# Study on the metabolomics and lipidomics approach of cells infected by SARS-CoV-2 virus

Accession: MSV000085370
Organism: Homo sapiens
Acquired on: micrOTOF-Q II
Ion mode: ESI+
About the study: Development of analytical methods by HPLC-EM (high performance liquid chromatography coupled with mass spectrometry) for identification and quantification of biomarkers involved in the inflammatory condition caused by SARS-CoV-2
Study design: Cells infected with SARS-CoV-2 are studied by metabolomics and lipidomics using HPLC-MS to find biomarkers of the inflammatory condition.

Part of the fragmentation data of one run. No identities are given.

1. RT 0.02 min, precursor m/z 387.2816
96.951,17%;97.057,71%;109.079,100%;133.092,28%;135.081,29%;147.106,35%;192.235,8%;270.198,8%;271.236,17%;272.226,21%;274.963,26%;289.218,31%;289.969,6%;290.239,31%;302.022,25%;303.965,24%;308.175,24%;356.040,22%;371.013,21%.

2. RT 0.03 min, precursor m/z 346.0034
97.961,32%;100.962,26%;112.093,19%;113.098,35%;125.070,16%;136.981,21%;168.933,19%;240.749,11%;287.045,15%;302.017,100%;302.251,5%;308.690,9%;318.166,24%.

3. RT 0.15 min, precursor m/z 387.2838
91.057,11%;93.069,12%;95.084,16%;97.003,4%;97.059,62%;100.977,4%;107.081,12%;109.064,34%;271.206,31%;272.231,10%;289.218,4%;302.032,9%;310.054,8%;311.031,12%;330.843,2%;336.997,8%;355.018,11%;355.902,11%;361.015,12%;370.028,6%;385.132,5%;387.284,100%.

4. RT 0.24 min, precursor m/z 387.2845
97.063,100%;101.054,89%;109.065,48%;129.052,29%;133.099,41%;219.016,24%;263.907,45%;264.984,14%;268.704,16%;269.983,5%;271.210,67%;271.803,15%;272.210,40%;275.879,28%;289.241,35%;299.252,36%;304.324,25%;311.039,52%;329.206,42%;337.073,25%;385.371,41%.

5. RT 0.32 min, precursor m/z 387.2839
97.062,100%;99.068,25%;101.055,41%;105.066,28%;109.058,54%;121.071,19%;239.237,13%;249.191,19%;253.200,22%;254.196,21%;271.933,21%;272.196,30%;272.922,7%;300.875,6%;355.030,24%;369.357,17%.

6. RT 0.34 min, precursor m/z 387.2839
96.975,5%;97.061,100%;105.062,19%;109.060,53%;110.068,26%;111.077,4%;129.064,16%;271.205,48%;289.236,13%;295.229,6%;320.038,6%;351.064,5%;360.247,7%;369.269,10%;371.016,12%;385.090,15%.

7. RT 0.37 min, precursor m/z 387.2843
96.057,16%;97.061,100%;107.093,25%;109.063,72%;110.088,19%;117.059,41%;123.078,39%;215.824,46%;269.937,30%;270.950,11%;271.193,63%;271.299,15%;272.206,37%;288.872,30%;321.860,37%;325.013,26%;340.866,13%;351.313,21%;368.808,13%;369.227,14%.

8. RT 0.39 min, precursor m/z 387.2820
95.071,17%;97.063,39%;101.058,16%;105.086,16%;109.090,20%;111.050,9%;121.100,10%;253.175,18%;254.844,9%;256.128,3%;270.951,4%;271.198,21%;289.201,5%;297.077,9%;306.887,18%;327.404,8%;334.855,8%;358.833,3%;385.280,10%;387.286,100%.

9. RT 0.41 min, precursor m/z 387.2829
97.057,100%;103.050,24%;107.082,19%;109.062,70%;110.063,33%;110.932,10%;111.044,44%;258.230,5%;272.203,21%;293.174,22%;297.165,10%;311.040,21%;317.034,33%;329.161,41%;370.131,29%;370.848,34%;385.346,15%.

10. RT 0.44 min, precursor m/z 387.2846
52.941,9%;96.946,7%;97.056,46%;98.061,24%;99.049,9%;105.065,19%;106.983,16%;109.061,76%;119.088,31%;253.190,21%;255.192,36%;271.203,100%;272.205,23%;275.954,18%;276.888,27%;279.948,17%;289.214,25%;290.218,32%;299.694,12%;337.016,28%;341.872,11%;348.993,51%;351.067,26%;355.023,31%;368.908,25%.

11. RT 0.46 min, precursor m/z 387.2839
97.067,16%;98.065,22%;101.062,12%;109.064,46%;118.088,11%;121.062,12%;123.078,6%;253.202,6%;269.889,7%;271.198,16%;272.212,11%;289.221,12%;311.191,1%;327.232,8%;341.773,5%;344.203,2%;345.940,8%;355.027,10%;356.889,2%;369.210,2%;387.283,100%.

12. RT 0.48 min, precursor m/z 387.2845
91.048,8%;96.991,5%;97.063,30%;101.064,9%;105.072,10%;107.085,7%;109.077,24%;119.103,5%;123.075,9%;157.109,8%;175.141,2%;253.213,8%;271.203,17%;272.215,8%;287.204,7%;289.202,20%;293.028,4%;346.114,3%;350.103,4%;354.030,11%;370.039,4%;370.934,4%;371.046,2%;387.282,100%.

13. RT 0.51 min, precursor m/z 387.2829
93.068,45%;97.052,58%;101.072,8%;109.068,100%;144.094,30%;149.127,39%;175.133,8%;271.228,89%;289.210,75%;289.963,35%;290.952,12%;332.898,24%;343.889,42%;369.392,42%;385.719,12%.

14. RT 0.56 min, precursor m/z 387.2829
97.059,29%;101.055,15%;109.060,9%;123.081,6%;125.113,2%;129.044,8%;141.882,1%;149.028,9%;288.855,2%;297.077,6%;325.997,8%;330.144,8%;346.904,7%;369.244,5%;370.935,6%;385.307,5%;387.287,100%.

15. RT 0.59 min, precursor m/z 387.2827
51.992,4%;97.053,17%;101.054,13%;109.061,23%;111.037,11%;129.091,2%;133.102,12%;147.053,6%;147.122,10%;271.209,10%;272.220,8%;287.835,3%;317.164,9%;325.011,9%;341.229,3%;385.191,3%;387.283,100%.

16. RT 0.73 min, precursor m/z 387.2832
97.061,51%;105.059,8%;109.067,31%;110.068,10%;111.038,7%;126.975,4%;175.119,6%;253.194,11%;271.208,16%;272.068,4%;272.222,10%;276.878,8%;289.224,21%;290.293,7%;305.937,10%;311.716,2%;324.014,11%;325.379,5%;356.021,6%;363.047,6%;384.970,5%;385.379,3%;387.281,100%.

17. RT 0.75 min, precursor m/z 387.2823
73.058,3%;96.090,18%;97.057,20%;104.961,8%;105.059,15%;108.991,5%;109.063,37%;110.067,14%;117.093,11%;128.948,9%;129.085,16%;131.938,11%;270.312,3%;271.202,29%;272.203,14%;289.012,16%;293.069,10%;293.851,7%;304.853,14%;308.127,6%;313.946,18%;323.992,13%;328.844,2%;328.948,5%;340.276,3%;344.036,4%;387.286,100%.

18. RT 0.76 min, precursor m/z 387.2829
97.058,35%;101.053,27%;109.069,29%;111.046,8%;122.972,6%;161.129,12%;231.022,7%;271.202,15%;271.941,5%;272.131,2%;272.240,3%;273.125,11%;289.212,18%;326.032,9%;351.255,7%;352.436,3%;355.029,8%;363.840,10%;372.834,11%;385.350,7%;387.284,100%.

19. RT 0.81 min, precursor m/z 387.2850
97.060,75%;98.070,12%;101.056,13%;109.069,23%;111.045,18%;129.048,4%;143.971,5%;271.206,10%;282.245,13%;305.012,8%;324.845,4%;355.004,9%;387.282,100%.

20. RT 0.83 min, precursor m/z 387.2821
96.096,8%;97.061,100%;101.064,28%;108.969,5%;109.067,50%;111.130,5%;119.082,29%;153.936,31%;179.991,24%;253.207,57%;267.899,21%;270.806,6%;270.928,10%;271.201,100%;271.300,24%;272.940,14%;276.052,11%;282.118,15%;286.898,23%;289.209,22%;324.968,36%;328.074,6%;329.678,13%;369.277,22%;385.325,19%.

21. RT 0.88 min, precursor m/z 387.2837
93.066,9%;97.058,10%;103.044,8%;105.061,8%;107.090,9%;109.073,20%;130.072,8%;147.123,3%;148.063,5%;159.106,1%;258.873,8%;271.200,13%;288.003,5%;289.210,3%;291.968,8%;293.019,7%;313.268,3%;324.990,7%;337.022,9%;351.348,6%;384.980,8%;385.244,2%;387.283,100%.

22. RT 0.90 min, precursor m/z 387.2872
93.064,13%;97.060,52%;98.066,9%;109.062,32%;110.068,10%;111.056,11%;116.957,9%;124.083,7%;137.167,4%;137.959,4%;147.068,6%;253.071,5%;269.921,12%;270.092,5%;271.201,16%;290.839,6%;299.250,7%;299.868,6%;323.989,7%;336.037,11%;339.888,6%;373.726,2%;387.292,100%.

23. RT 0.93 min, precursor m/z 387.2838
91.047,9%;93.063,6%;97.059,29%;105.007,5%;105.075,7%;109.058,30%;110.094,11%;110.971,4%;111.069,12%;123.119,9%;202.180,6%;218.818,4%;253.230,7%;271.203,34%;273.970,2%;282.024,9%;296.358,3%;309.766,3%;337.037,9%;355.034,12%;368.848,10%;370.973,10%;387.279,100%.

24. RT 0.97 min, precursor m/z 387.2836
97.059,77%;97.878,3%;99.876,8%;101.058,16%;105.064,10%;107.083,14%;109.061,50%;109.880,4%;124.083,11%;129.052,14%;251.163,14%;271.197,17%;289.225,5%;325.014,22%;343.045,12%;353.353,6%;368.361,4%;385.204,4%;385.368,9%;387.282,100%.

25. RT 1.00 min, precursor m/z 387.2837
97.061,100%;105.064,45%;109.064,41%;110.067,13%;119.017,7%;121.077,12%;129.042,27%;135.151,27%;271.192,7%;317.842,16%;326.913,6%;327.357,13%;337.005,16%;349.901,12%;351.009,20%;371.300,11%;385.126,9%;385.215,10%.

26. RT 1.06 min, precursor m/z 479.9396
120.940,42%;136.930,28%;245.042,28%;265.036,41%;318.937,8%;324.868,20%;337.949,39%;360.916,74%;362.935,22%;376.994,41%;378.929,100%;380.131,4%;380.744,8%;382.902,16%;385.968,31%;396.930,22%;408.836,9%;420.927,35%;433.978,18%;440.294,17%;470.812,7%;472.889,20%;475.691,17%;477.477,7%;477.902,15%;478.024,10%.

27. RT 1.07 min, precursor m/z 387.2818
97.062,72%;98.068,17%;109.056,9%;134.093,6%;137.071,19%;185.886,12%;271.212,26%;287.182,4%;289.134,14%;289.224,16%;292.037,24%;294.733,11%;299.715,21%;312.985,20%;318.945,17%;327.161,14%;329.174,17%;340.927,11%;361.263,17%;361.935,17%;367.348,17%;385.312,13%;387.287,100%.

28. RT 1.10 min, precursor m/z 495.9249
98.969,26%;110.971,44%;257.013,36%;288.917,40%;304.898,100%;315.139,33%;317.036,61%;319.020,51%;321.048,28%;346.978,47%;350.890,24%;351.104,33%;354.215,35%;354.952,34%;363.002,38%;368.960,48%;372.932,29%;378.916,66%;381.407,24%;406.095,35%;410.972,37%;417.972,46%;418.911,35%;436.912,29%;441.776,37%;454.358,24%;466.898,40%;468.962,51%.

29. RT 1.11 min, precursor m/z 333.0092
98.892,6%;98.978,100%;100.973,28%;109.020,26%;117.091,11%;134.991,44%;187.213,9%;245.976,28%;250.997,23%;286.966,17%;288.033,10%;288.123,20%;318.958,5%;324.997,7%.

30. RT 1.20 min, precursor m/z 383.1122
106.997,26%;112.898,100%;202.930,15%;203.047,72%;203.119,33%;203.788,9%;207.817,8%;260.148,10%;266.951,17%;276.945,17%;291.120,21%;293.691,10%;294.017,19%;312.945,34%;313.067,27%;316.978,18%;318.061,26%;322.286,10%;324.034,19%;337.140,6%;343.312,33%;349.674,14%;381.062,39%.

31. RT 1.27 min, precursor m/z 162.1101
98.447,4%;98.591,7%;102.087,100%;102.327,7%;103.034,45%;104.031,13%.

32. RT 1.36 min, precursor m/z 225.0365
96.075,15%;98.910,17%;100.110,19%;104.987,100%;112.890,6%;114.068,62%;134.024,18%;147.045,17%.

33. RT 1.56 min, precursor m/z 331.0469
98.968,9%;102.958,5%;110.030,10%;114.095,8%;133.059,8%;138.094,9%;229.093,4%;265.060,4%;265.964,5%;269.028,6%;271.322,2%;287.056,21%;290.074,2%;290.169,3%;299.057,2%;305.072,4%;314.091,15%;315.069,13%;315.745,5%;329.064,4%;329.272,4%;329.402,3%;331.049,100%.

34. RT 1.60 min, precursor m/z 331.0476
97.079,7%;98.979,6%;111.094,4%;114.068,3%;114.913,5%;122.031,6%;155.000,6%;183.876,1%;203.079,7%;269.043,8%;284.100,6%;287.051,13%;288.084,6%;289.071,2%;305.073,7%;329.075,2%;331.048,100%.

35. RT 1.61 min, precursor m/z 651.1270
201.095,4%;257.049,3%;269.047,13%;289.925,8%;291.025,6%;291.976,4%;293.099,6%;294.101,4%;296.974,3%;302.073,3%;314.943,4%;315.079,100%;316.078,20%;318.957,3%;323.029,3%;331.027,3%;335.070,4%;337.063,13%;353.029,5%;357.001,4%;357.088,3%;359.039,74%;360.044,7%;364.171,3%;366.109,3%;403.001,4%;471.012,3%;651.132,30%.

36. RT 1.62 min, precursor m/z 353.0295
109.079,72%;115.035,28%;116.019,10%;129.069,34%;201.764,12%;220.244,36%;269.018,60%;289.086,52%;295.031,100%;313.287,16%;331.032,43%;335.018,97%;349.414,21%;351.148,54%;351.382,13%.

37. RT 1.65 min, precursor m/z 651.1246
253.147,6%;255.032,5%;269.045,11%;293.105,14%;297.024,6%;301.038,12%;315.084,100%;316.091,7%;317.075,7%;319.004,5%;333.064,6%;338.056,5%;346.032,5%;359.046,66%;360.049,17%;364.122,5%;365.099,7%;389.972,5%;402.981,6%;412.958,6%;423.396,6%;428.943,7%;472.094,5%;472.980,8%;520.068,5%;529.818,5%;556.081,5%;651.130,29%.

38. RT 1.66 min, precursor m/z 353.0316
109.004,7%;114.073,11%;119.049,8%;167.205,14%;179.025,7%;254.041,2%;262.162,7%;266.305,3%;277.015,5%;292.129,9%;293.075,10%;310.037,9%;315.177,5%;316.777,2%;329.327,18%;353.035,100%.

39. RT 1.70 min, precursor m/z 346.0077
85.019,11%;97.071,40%;110.970,14%;111.090,29%;112.095,87%;113.103,30%;116.970,17%;128.039,12%;132.038,15%;136.073,18%;172.074,12%;258.040,23%;259.065,9%;259.974,10%;261.744,9%;267.706,3%;299.684,8%;301.043,14%;301.923,6%;302.021,100%;303.014,26%;312.296,7%;331.270,3%;332.129,2%.

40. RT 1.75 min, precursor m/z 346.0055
91.051,12%;96.049,9%;97.024,12%;97.077,22%;98.079,23%;100.943,11%;111.084,21%;111.982,7%;112.093,48%;113.028,9%;113.095,23%;114.068,9%;114.961,7%;116.987,9%;118.959,12%;133.066,13%;134.994,10%;136.056,13%;141.995,11%;172.029,20%;217.016,11%;257.021,11%;258.028,24%;284.109,9%;299.063,8%;302.017,100%;328.948,4%;331.125,10%.

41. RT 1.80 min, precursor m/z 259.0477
97.989,10%;98.997,13%;100.002,2%;107.079,1%;109.070,2%;114.002,4%;114.067,11%;115.073,2%;117.084,2%;125.004,52%;126.010,100%;127.011,9%;128.005,6%;132.010,2%;140.028,2%;140.992,2%;144.021,10%;156.017,5%.

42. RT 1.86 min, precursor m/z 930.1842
95.944,23%;273.924,9%;293.097,92%;294.094,29%;313.736,6%;315.075,100%;316.077,28%;331.048,21%;349.020,17%;353.039,25%;456.041,24%;540.712,11%;629.132,31%;638.127,15%;639.138,15%;640.106,46%;641.115,26%;682.060,14%;683.350,10%;704.192,10%;735.015,29%;756.547,6%;757.298,10%.

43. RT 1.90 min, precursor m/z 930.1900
86.048,15%;97.965,36%;271.840,18%;292.781,9%;293.095,100%;294.093,27%;294.736,9%;295.106,24%;315.075,89%;331.046,43%;331.167,34%;444.651,11%;456.393,27%;489.881,17%;517.003,15%;607.167,22%;639.120,62%;640.098,36%;640.419,11%;651.137,15%;653.513,15%;675.992,28%;677.632,9%;684.079,13%;751.094,23%;760.312,11%;802.012,23%;898.958,31%.

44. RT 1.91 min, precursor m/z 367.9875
107.080,48%;112.966,32%;144.096,36%;150.065,54%;223.095,44%;239.083,33%;247.113,50%;258.094,25%;263.091,33%;265.015,66%;266.000,35%;271.110,71%;276.102,33%;279.226,30%;280.013,48%;281.995,33%;296.099,28%;301.161,43%;303.148,24%;305.973,38%;324.002,100%;326.090,92%;331.032,34%;332.107,33%;334.117,32%;349.145,41%;350.118,33%;366.065,47%.

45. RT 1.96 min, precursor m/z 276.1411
102.062,13%;103.036,22%;144.078,11%;274.120,25%;276.138,100%.

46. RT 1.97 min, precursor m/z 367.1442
100.077,21%;107.050,19%;113.053,17%;117.076,20%;118.060,22%;129.066,37%;132.078,22%;145.084,21%;157.097,20%;166.074,20%;229.079,26%;258.116,20%;259.118,23%;264.991,27%;272.049,16%;276.145,30%;281.992,23%;284.089,22%;286.178,18%;294.140,20%;303.129,20%;324.007,55%;331.122,44%;332.112,86%;333.097,16%;345.906,21%;349.125,24%;350.131,100%.

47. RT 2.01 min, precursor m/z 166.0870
91.051,3%;93.068,3%;94.060,1%;102.042,9%;103.051,73%;104.055,11%;105.056,2%;107.050,5%;118.061,2%;120.003,2%;120.078,100%;121.081,16%;125.912,1%;131.050,1%.

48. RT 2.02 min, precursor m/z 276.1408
103.055,22%;114.053,19%;114.979,2%;116.043,5%;126.006,6%;214.939,5%;276.141,100%.

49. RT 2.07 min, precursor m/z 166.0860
91.048,9%;92.053,2%;93.064,4%;102.045,6%;103.052,83%;104.053,12%;105.049,1%;107.047,5%;118.064,4%;119.067,2%;120.079,100%;121.081,17%;122.089,1%;131.057,1%.

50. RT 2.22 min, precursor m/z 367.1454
103.033,28%;105.076,37%;106.073,43%;110.073,31%;118.096,47%;130.061,33%;196.004,19%;264.969,30%;266.754,13%;270.050,29%;271.103,32%;276.933,9%;278.144,5%;284.023,21%;294.125,39%;296.364,17%;307.180,5%;313.120,39%;314.109,25%;324.003,100%;331.133,34%;332.133,20%;365.147,45%.

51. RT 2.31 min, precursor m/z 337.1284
94.028,21%;94.132,7%;96.069,44%;98.081,33%;98.981,13%;106.062,44%;109.017,14%;114.015,30%;128.046,31%;131.058,51%;132.090,68%;141.074,36%;142.063,76%;144.015,40%;157.077,34%;158.058,54%;216.126,27%;273.074,23%;275.047,57%;276.259,34%;306.106,100%;307.101,37%;309.891,46%;319.083,44%.
